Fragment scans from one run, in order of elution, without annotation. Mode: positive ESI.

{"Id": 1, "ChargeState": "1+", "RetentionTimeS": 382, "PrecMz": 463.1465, "mz_array": [72.906, 91.011, 148.917, 149.999, 166.968, 168.024, 224.184, 224.969, 226.034, 281.848, 288.831, 296.939, 302.776, 326.141, 328.954, 330.892, 340.951, 341.979, 342.766, 344.034, 357.002, 358.905, 359.906, 361.362, 362.741, 365.059, 372.886, 430.018], "intensity_array": [11, 14, 17, 7, 11, 6, 4, 5, 5, 3, 8, 3, 5, 5, 9, 6, 20, 53, 3, 3, 4, 45, 100, 5, 4, 4, 5, 7]}

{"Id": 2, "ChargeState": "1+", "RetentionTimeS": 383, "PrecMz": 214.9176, "mz_array": [56.915, 59.948, 68.974, 69.900, 73.965, 83.946, 84.999, 91.005, 95.054, 97.029, 100.068, 104.894, 109.051, 110.931, 111.956, 122.999, 128.018, 136.946, 140.984, 156.154, 158.917, 168.075, 169.045, 176.838, 179.997, 182.934, 197.059, 197.959], "intensity_array": [14, 11, 8, 21, 10, 8, 37, 8, 18, 12, 10, 8, 11, 14, 12, 9, 8, 8, 11, 9, 43, 19, 100, 44, 8, 12, 27, 22]}

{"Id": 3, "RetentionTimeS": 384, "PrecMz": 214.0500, "mz_array": [56.952, 59.942, 68.089, 69.974, 81.045, 81.936, 82.915, 84.896, 93.002, 94.945, 102.082, 104.972, 109.059, 110.954, 118.063, 122.988, 131.953, 137.105, 140.816, 145.864, 151.108, 151.965, 155.081, 165.915, 170.197, 171.015, 196.029, 197.022], "intensity_array": [11, 23, 6, 6, 6, 11, 38, 8, 8, 12, 5, 7, 14, 100, 15, 5, 10, 37, 14, 6, 14, 59, 6, 6, 11, 7, 10, 27]}

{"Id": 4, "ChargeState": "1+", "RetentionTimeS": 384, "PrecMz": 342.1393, "mz_array": [59.951, 73.982, 83.978, 84.979, 86.117, 95.946, 98.040, 125.990, 127.034, 143.905, 144.844, 150.866, 161.031, 161.926, 177.188, 193.178, 200.804, 205.112, 220.111, 221.848, 225.909, 229.137, 232.973, 248.838, 251.147, 265.176, 275.308, 320.986], "intensity_array": [7, 1, 8, 7, 2, 2, 1, 8, 5, 12, 2, 1, 2, 100, 2, 1, 2, 3, 1, 2, 1, 2, 3, 2, 2, 2, 1, 2]}

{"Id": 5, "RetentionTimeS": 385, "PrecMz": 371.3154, "mz_array": [56.936, 70.925, 72.929, 101.020, 111.002, 129.084, 146.963, 172.087, 190.099, 215.072, 225.759, 233.048, 244.057, 266.902, 268.901, 276.335, 277.187, 278.898, 280.975, 285.016, 285.999, 286.984, 292.893, 298.900, 302.961, 312.983, 353.003, 355.158], "intensity_array": [8, 17, 26, 53, 76, 67, 47, 6, 7, 18, 7, 6, 11, 20, 10, 8, 5, 6, 9, 100, 10, 18, 5, 13, 7, 5, 6, 7]}

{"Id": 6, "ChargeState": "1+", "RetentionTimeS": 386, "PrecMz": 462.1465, "mz_array": [73.000, 90.988, 148.890, 167.043, 223.114, 224.964, 226.991, 284.912, 324.907, 331.043, 340.990, 342.892, 358.903, 359.850, 361.684, 362.972, 365.871, 369.948, 429.065, 444.815], "intensity_array": [11, 18, 19, 11, 6, 11, 1, 2, 10, 1, 49, 6, 100, 3, 2, 3, 2, 2, 2, 1]}

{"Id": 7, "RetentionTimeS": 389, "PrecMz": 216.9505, "mz_array": [56.918, 82.924, 84.990, 88.876, 95.093, 97.094, 98.906, 100.919, 110.978, 115.099, 116.992, 119.944, 124.147, 127.004, 128.100, 128.847, 130.965, 138.967, 146.150, 147.054, 149.065, 154.919, 158.969, 171.808, 172.940, 175.047, 188.847, 199.071], "intensity_array": [50, 45, 100, 13, 22, 18, 26, 16, 48, 11, 18, 13, 13, 15, 17, 14, 18, 16, 13, 13, 13, 54, 46, 76, 44, 17, 16, 17]}

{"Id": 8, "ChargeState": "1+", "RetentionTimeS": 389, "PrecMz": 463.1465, "mz_array": [72.973, 90.941, 148.970, 150.030, 166.937, 224.044, 224.966, 225.866, 288.832, 295.936, 299.965, 318.818, 326.063, 328.837, 330.739, 340.969, 341.996, 344.033, 347.703, 353.244, 356.877, 358.918, 359.969, 361.025, 361.769, 362.827, 372.818, 403.057], "intensity_array": [11, 22, 13, 10, 6, 5, 9, 10, 13, 4, 4, 6, 4, 4, 6, 25, 57, 7, 4, 4, 4, 60, 100, 5, 7, 6, 5, 6]}

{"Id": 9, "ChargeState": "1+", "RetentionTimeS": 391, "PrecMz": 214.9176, "mz_array": [74.060, 82.923, 84.117, 84.901, 95.106, 96.918, 98.943, 106.982, 109.034, 112.150, 113.970, 116.970, 118.124, 118.932, 122.982, 131.015, 132.821, 141.064, 152.997, 155.932, 158.926, 168.995, 169.907, 171.056, 180.041, 186.982, 196.930, 198.110], "intensity_array": [7, 3, 3, 19, 5, 5, 3, 3, 7, 8, 7, 5, 3, 8, 3, 4, 9, 4, 4, 5, 23, 100, 4, 3, 5, 6, 8, 8]}

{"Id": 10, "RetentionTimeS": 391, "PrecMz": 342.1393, "mz_array": [57.016, 83.874, 84.962, 85.959, 96.050, 98.050, 126.033, 127.127, 135.095, 143.887, 146.046, 157.829, 162.058, 177.051, 214.886, 218.904, 226.847, 228.957, 230.966, 237.918, 243.846, 248.770, 251.013, 257.887, 259.183, 264.784, 268.882, 298.765], "intensity_array": [2, 9, 3, 2, 3, 2, 9, 2, 2, 21, 2, 1, 100, 4, 3, 2, 2, 5, 2, 3, 1, 6, 2, 2, 1, 2, 2, 2]}

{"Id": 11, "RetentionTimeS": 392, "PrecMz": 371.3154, "mz_array": [56.890, 72.988, 91.096, 101.011, 110.974, 128.912, 143.042, 146.813, 158.966, 189.876, 203.078, 204.945, 214.972, 232.931, 234.791, 236.115, 251.175, 255.060, 268.971, 271.790, 273.172, 281.000, 282.756, 285.049, 289.015, 294.932, 298.981, 314.115], "intensity_array": [14, 28, 23, 73, 52, 100, 7, 46, 10, 10, 6, 13, 10, 7, 6, 8, 5, 6, 10, 5, 8, 5, 8, 77, 7, 5, 23, 5]}

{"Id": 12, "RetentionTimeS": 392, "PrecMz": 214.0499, "mz_array": [59.891, 70.985, 81.081, 82.028, 82.932, 87.974, 93.023, 94.923, 97.130, 99.124, 101.984, 110.933, 117.996, 118.956, 126.141, 132.034, 135.978, 136.965, 140.893, 152.066, 154.016, 158.100, 160.999, 163.982, 169.956, 178.934, 185.112, 197.048], "intensity_array": [11, 9, 22, 22, 72, 9, 25, 34, 16, 13, 12, 100, 70, 12, 12, 11, 22, 55, 42, 94, 43, 24, 19, 13, 29, 8, 14, 71]}

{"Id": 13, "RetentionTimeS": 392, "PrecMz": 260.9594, "mz_array": [56.926, 93.037, 114.927, 132.942, 144.937, 152.998, 158.097, 158.829, 166.025, 170.955, 172.060, 172.892, 176.208, 176.850, 180.896, 184.884, 189.022, 190.097, 195.965, 199.078, 202.895, 214.930, 216.032, 217.007, 219.032, 225.116, 232.917, 242.969], "intensity_array": [29, 19, 59, 25, 40, 26, 27, 93, 20, 31, 36, 60, 23, 34, 36, 17, 56, 47, 17, 32, 50, 100, 50, 67, 19, 29, 60, 90]}

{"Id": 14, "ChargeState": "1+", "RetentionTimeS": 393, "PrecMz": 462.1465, "mz_array": [72.924, 91.030, 148.962, 166.124, 166.953, 223.129, 224.886, 227.062, 298.956, 324.934, 340.898, 341.889, 342.861, 358.862, 359.881, 361.869, 367.142, 376.967, 429.151], "intensity_array": [7, 11, 18, 3, 16, 7, 11, 2, 2, 8, 43, 2, 4, 100, 2, 2, 1, 1, 1]}

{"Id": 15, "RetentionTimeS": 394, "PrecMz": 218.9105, "mz_array": [83.950, 89.904, 99.029, 100.119, 102.909, 105.019, 112.940, 114.978, 117.006, 118.838, 129.102, 130.844, 132.897, 135.004, 140.991, 144.827, 148.902, 154.996, 158.014, 158.812, 163.050, 172.874, 176.832, 182.812, 186.940, 190.878, 201.060, 203.004], "intensity_array": [71, 33, 9, 8, 23, 19, 21, 57, 21, 12, 11, 59, 33, 12, 11, 9, 21, 19, 9, 79, 7, 28, 100, 7, 13, 13, 10, 20]}

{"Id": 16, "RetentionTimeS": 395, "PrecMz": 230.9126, "mz_array": [69.878, 83.984, 84.946, 87.968, 97.066, 98.960, 102.948, 104.932, 115.997, 119.116, 120.140, 120.950, 125.020, 141.005, 143.109, 152.937, 158.974, 169.081, 171.120, 173.024, 176.890, 177.993, 185.042, 188.904, 195.125, 196.013, 205.035, 216.900], "intensity_array": [20, 16, 28, 20, 7, 9, 9, 10, 100, 6, 18, 9, 19, 8, 13, 7, 11, 11, 26, 8, 6, 7, 11, 16, 6, 69, 5, 11]}

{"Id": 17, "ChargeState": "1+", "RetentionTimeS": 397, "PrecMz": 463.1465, "mz_array": [73.000, 90.897, 149.036, 167.056, 167.889, 223.138, 225.007, 225.881, 288.809, 299.917, 306.838, 325.989, 327.206, 328.800, 340.858, 341.992, 344.044, 346.884, 354.898, 359.023, 359.923, 361.131, 362.287, 363.004, 367.436, 372.790, 381.719, 401.155], "intensity_array": [11, 20, 13, 12, 3, 2, 11, 7, 8, 3, 2, 6, 2, 5, 12, 51, 2, 6, 2, 49, 100, 5, 5, 4, 2, 6, 2, 4]}

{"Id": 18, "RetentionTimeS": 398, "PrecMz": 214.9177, "mz_array": [59.919, 68.979, 80.987, 83.047, 96.086, 96.996, 102.861, 109.018, 110.010, 113.004, 116.014, 118.989, 133.097, 137.083, 143.003, 152.022, 154.949, 158.074, 158.868, 159.820, 169.123, 176.942, 179.005, 180.161, 196.961, 198.070, 201.123, 204.776], "intensity_array": [18, 14, 22, 27, 9, 10, 16, 14, 15, 21, 9, 12, 23, 12, 21, 10, 11, 10, 100, 9, 92, 77, 17, 9, 24, 24, 17, 29]}

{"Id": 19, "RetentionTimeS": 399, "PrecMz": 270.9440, "mz_array": [68.995, 95.081, 112.859, 120.940, 137.004, 143.002, 159.031, 163.049, 170.939, 173.132, 173.952, 176.869, 180.859, 183.034, 186.907, 197.010, 206.932, 208.234, 208.951, 210.937, 216.901, 222.027, 227.143, 234.885, 238.977, 243.004, 253.068, 260.842], "intensity_array": [18, 55, 19, 23, 30, 17, 35, 39, 18, 26, 20, 39, 37, 23, 20, 33, 43, 43, 39, 40, 100, 20, 35, 33, 30, 43, 55, 49]}

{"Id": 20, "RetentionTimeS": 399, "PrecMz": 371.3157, "mz_array": [70.982, 72.914, 90.934, 93.013, 100.962, 110.969, 129.008, 147.034, 176.811, 204.923, 206.998, 208.808, 214.980, 219.035, 226.979, 232.928, 240.234, 245.029, 259.014, 269.995, 281.105, 284.902, 285.839, 288.803, 298.938, 312.960, 340.815, 353.095], "intensity_array": [8, 22, 44, 5, 43, 67, 74, 43, 5, 6, 7, 7, 20, 9, 5, 18, 5, 6, 4, 8, 14, 100, 14, 4, 19, 5, 4, 7]}

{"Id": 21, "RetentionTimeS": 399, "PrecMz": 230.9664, "mz_array": [69.885, 73.978, 84.025, 88.057, 94.970, 97.023, 99.070, 103.019, 108.956, 116.073, 117.006, 119.002, 123.078, 124.932, 148.989, 152.995, 169.105, 170.855, 172.058, 175.133, 176.937, 185.034, 186.122, 188.835, 195.983, 203.073, 206.860, 213.075], "intensity_array": [58, 8, 28, 24, 12, 5, 7, 8, 6, 71, 8, 12, 6, 26, 7, 14, 6, 24, 6, 14, 13, 9, 7, 8, 100, 9, 8, 7]}

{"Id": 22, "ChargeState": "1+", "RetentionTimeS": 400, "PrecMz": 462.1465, "mz_array": [72.918, 90.950, 149.043, 166.855, 222.994, 225.062, 325.081, 341.015, 342.866, 343.778, 344.673, 355.048, 358.832, 360.120, 360.985, 366.307, 429.110], "intensity_array": [7, 11, 19, 9, 2, 8, 8, 46, 4, 1, 1, 2, 100, 1, 3, 2, 4]}

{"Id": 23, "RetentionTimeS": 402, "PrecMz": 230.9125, "mz_array": [69.946, 73.931, 82.954, 83.979, 86.957, 87.934, 102.103, 102.982, 114.101, 116.055, 118.936, 120.042, 121.155, 125.102, 127.034, 129.069, 130.026, 132.991, 140.079, 140.886, 149.892, 151.167, 171.041, 184.798, 195.976, 206.900, 212.961, 216.934], "intensity_array": [48, 19, 5, 29, 6, 25, 9, 11, 8, 100, 9, 11, 8, 20, 13, 6, 9, 24, 8, 10, 9, 6, 26, 16, 86, 7, 10, 10]}

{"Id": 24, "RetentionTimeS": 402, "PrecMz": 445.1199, "mz_array": [84.957, 90.918, 148.846, 166.954, 186.857, 214.838, 221.111, 222.916, 224.853, 245.949, 260.767, 281.076, 285.036, 288.894, 290.921, 307.789, 325.037, 339.409, 341.051, 343.095, 354.909, 358.943, 363.915, 364.887, 383.130, 384.986, 401.066, 427.060], "intensity_array": [9, 25, 40, 15, 9, 11, 14, 9, 27, 7, 7, 8, 11, 99, 11, 10, 36, 16, 75, 21, 13, 100, 18, 6, 14, 7, 8, 7]}

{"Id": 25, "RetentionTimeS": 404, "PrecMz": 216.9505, "mz_array": [68.983, 69.940, 81.001, 82.945, 84.997, 88.945, 94.908, 104.994, 106.966, 111.066, 121.000, 125.954, 127.026, 129.041, 135.879, 136.917, 138.976, 142.837, 145.135, 153.080, 155.044, 156.090, 156.970, 160.899, 170.921, 173.055, 182.167, 199.195], "intensity_array": [18, 17, 17, 53, 100, 14, 16, 19, 17, 70, 20, 19, 22, 30, 15, 25, 18, 12, 18, 14, 67, 14, 29, 36, 32, 72, 14, 20]}

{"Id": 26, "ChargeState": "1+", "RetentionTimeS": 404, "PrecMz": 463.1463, "mz_array": [73.961, 90.928, 91.999, 148.972, 149.993, 166.969, 168.017, 223.133, 224.951, 225.987, 272.978, 283.947, 288.858, 299.982, 319.336, 320.839, 324.025, 324.899, 340.972, 341.966, 343.863, 358.868, 359.971, 362.793, 369.403, 370.741, 373.172, 430.061], "intensity_array": [3, 13, 3, 15, 10, 14, 6, 3, 7, 6, 3, 3, 16, 3, 3, 3, 3, 6, 19, 28, 7, 52, 100, 5, 3, 3, 3, 10]}

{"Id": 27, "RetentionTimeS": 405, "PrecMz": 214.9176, "mz_array": [57.888, 69.042, 69.899, 73.949, 80.902, 87.968, 95.035, 98.072, 105.090, 109.093, 116.060, 120.084, 120.834, 136.843, 142.981, 145.862, 147.015, 150.981, 154.970, 165.095, 168.999, 170.911, 172.909, 176.168, 176.805, 178.950, 180.147, 196.864], "intensity_array": [41, 52, 98, 83, 42, 32, 38, 28, 43, 75, 28, 35, 27, 49, 38, 32, 31, 55, 36, 31, 85, 42, 27, 34, 100, 40, 31, 82]}

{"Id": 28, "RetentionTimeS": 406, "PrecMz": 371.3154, "mz_array": [58.903, 70.939, 72.958, 100.954, 111.050, 128.895, 146.962, 176.961, 186.973, 209.021, 229.788, 232.850, 235.032, 236.998, 262.904, 267.190, 268.833, 270.313, 276.096, 277.090, 281.033, 285.032, 285.981, 293.219, 298.974, 302.824, 304.129, 344.870], "intensity_array": [4, 14, 17, 41, 69, 100, 30, 3, 8, 6, 6, 8, 6, 6, 5, 8, 5, 5, 7, 3, 6, 78, 4, 9, 6, 4, 7, 3]}

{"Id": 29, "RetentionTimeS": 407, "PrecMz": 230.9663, "mz_array": [82.944, 83.954, 84.885, 88.037, 101.913, 103.007, 112.965, 116.035, 116.938, 120.016, 124.996, 129.970, 133.038, 138.854, 140.997, 145.162, 152.930, 153.962, 158.821, 160.909, 171.088, 171.967, 184.893, 188.826, 196.054, 203.141, 213.114, 216.999], "intensity_array": [7, 42, 31, 60, 19, 6, 9, 100, 9, 10, 24, 11, 8, 6, 21, 5, 5, 11, 7, 11, 40, 45, 15, 6, 96, 6, 10, 11]}

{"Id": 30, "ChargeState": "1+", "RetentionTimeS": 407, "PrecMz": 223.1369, "mz_array": [56.900, 59.893, 60.969, 85.053, 92.954, 101.044, 102.054, 102.969, 109.081, 116.893, 121.020, 130.873, 133.009, 135.025, 144.941, 148.912, 150.995, 158.865, 161.074, 162.900, 176.091, 176.855, 180.937, 186.796, 190.817, 194.989, 204.918, 208.945], "intensity_array": [14, 20, 12, 21, 7, 6, 22, 40, 7, 10, 8, 10, 5, 7, 13, 100, 5, 99, 7, 32, 16, 88, 6, 18, 20, 18, 29, 8]}

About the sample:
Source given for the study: grassland soil
Mass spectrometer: Orbitrap Fusion
Preparation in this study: Soil extracted with water; analysed by LC-MS on an Orbitrap Fusion.
Study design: Water extract of grassland soil from a prairie biological station was analysed by LC-MS as a tutorial dataset.
Sample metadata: material: soil; setting: prairie grassland; extract: water; method: Orbitrap Fusion
Project: Konza Prairie soil LCMS analysis
Keywords: soil, metals, grassland
